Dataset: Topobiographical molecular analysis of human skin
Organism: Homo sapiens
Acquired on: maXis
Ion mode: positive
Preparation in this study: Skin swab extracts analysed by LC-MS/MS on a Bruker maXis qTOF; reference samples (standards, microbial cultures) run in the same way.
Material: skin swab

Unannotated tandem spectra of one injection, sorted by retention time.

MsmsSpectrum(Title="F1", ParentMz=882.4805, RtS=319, peaks=[(155.0693,100),(865.4059,62),(866.4198,46),(217.1117,41),(433.2066,32),(867.4023,22),(111.0435,21),(173.0830,20),(344.3162,18),(327.2159,17),(147.0797,15),(390.1864,15),(804.9093,15),(247.0975,15),(354.1644,15),(369.1779,15),(447.1402,15),(360.9426,14)])

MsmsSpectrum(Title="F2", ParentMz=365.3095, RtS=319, peaks=[(363.2163,100),(338.1817,32),(348.2458,28),(211.0927,27),(213.1718,27),(233.1945,27),(282.1696,27),(115.1110,26),(359.2486,26),(363.1670,26),(143.0830,24),(181.1047,24),(363.1404,24),(107.0842,23),(167.1042,23),(179.0744,23),(241.1396,23),(173.1535,22)])

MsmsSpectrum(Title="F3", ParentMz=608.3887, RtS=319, peaks=[(365.1351,100),(366.1362,23),(367.2435,8),(131.0883,8),(439.2253,8),(389.2228,7),(168.1028,7),(597.8845,7),(366.2207,7),(199.1617,6),(237.0906,6),(365.2365,6),(480.9776,6),(601.4044,6),(223.1256,6),(467.3537,6),(478.2476,6),(543.3592,6)])

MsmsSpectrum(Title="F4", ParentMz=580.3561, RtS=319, peaks=[(337.1037,100),(335.2175,36),(338.1070,24),(336.2268,13),(337.2347,13),(577.3450,11),(244.2256,9),(339.1181,9),(266.2156,8),(527.3702,8),(336.1809,8),(445.7578,7),(578.8267,7),(156.1685,7),(503.3380,7),(457.8012,6),(290.2063,6),(334.1426,6)])

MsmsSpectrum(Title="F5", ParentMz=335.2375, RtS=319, peaks=[(221.1107,100),(151.0923,85),(253.2607,77),(147.1182,73),(315.2222,73),(317.2134,69)])

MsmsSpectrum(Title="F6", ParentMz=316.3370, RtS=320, peaks=[(149.0597,100),(125.1022,42),(301.2168,38),(139.1118,37),(229.0777,37),(312.1096,37),(266.1818,34),(308.0136,33),(106.0886,30),(165.1259,30),(256.1323,30),(314.1802,30),(283.1522,29),(99.0880,28),(150.0626,26),(255.2262,26),(105.0356,25),(177.0871,25)])

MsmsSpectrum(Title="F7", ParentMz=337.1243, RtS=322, peaks=[(335.2174,100),(185.0674,22),(180.1829,19),(296.1551,19),(316.9935,19),(182.1042,17),(184.9727,17),(113.0597,17),(313.2032,17),(97.0621,16),(207.2112,16),(235.1235,16),(335.1249,16),(334.2029,15),(318.2185,13)])

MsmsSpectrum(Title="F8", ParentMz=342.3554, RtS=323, peaks=[(163.0746,100),(105.0340,91),(283.0269,44),(149.0585,29),(150.9831,29),(240.2291,25),(267.0143,25),(286.0268,23),(281.0287,22),(285.0233,22),(340.1129,22),(325.2026,18),(189.1329,16),(199.0284,15),(265.0146,14),(161.9885,13),(165.1286,13),(191.1094,13)])

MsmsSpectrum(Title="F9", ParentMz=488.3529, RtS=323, peaks=[(334.0965,100),(105.0337,14),(149.0590,12),(335.0980,10),(160.9899,8),(179.0010,8),(215.0231,8),(197.0110,7),(342.0942,5),(273.0800,4),(249.0421,4),(372.0852,3),(342.6681,3)])

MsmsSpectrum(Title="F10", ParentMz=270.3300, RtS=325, peaks=[(217.1956,100),(254.2112,62),(149.1327,59),(158.0727,59),(268.1678,59),(173.1441,57),(229.2224,57),(97.1013,54),(183.1386,54),(187.1423,54),(201.1614,43)])

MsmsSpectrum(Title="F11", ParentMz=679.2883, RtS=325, peaks=[(365.1368,100),(337.1037,78),(366.1350,25),(339.1055,11),(265.1614,10),(198.1376,9),(387.0612,9),(541.7631,9),(495.2491,9),(596.4473,9),(160.9892,8),(177.1614,8),(123.0770,8),(167.0324,8),(349.2171,8),(414.0757,8),(427.2133,8),(513.1276,8)])

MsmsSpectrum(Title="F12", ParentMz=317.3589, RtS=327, peaks=[(149.0601,100),(150.0628,24),(105.0337,24),(127.0679,5),(253.2450,5),(299.3041,5),(175.0505,4),(106.0386,4),(125.1322,4),(281.2152,4),(115.0363,3),(123.0835,3),(147.1158,3),(169.1639,3),(281.2486,3),(151.0679,3)])
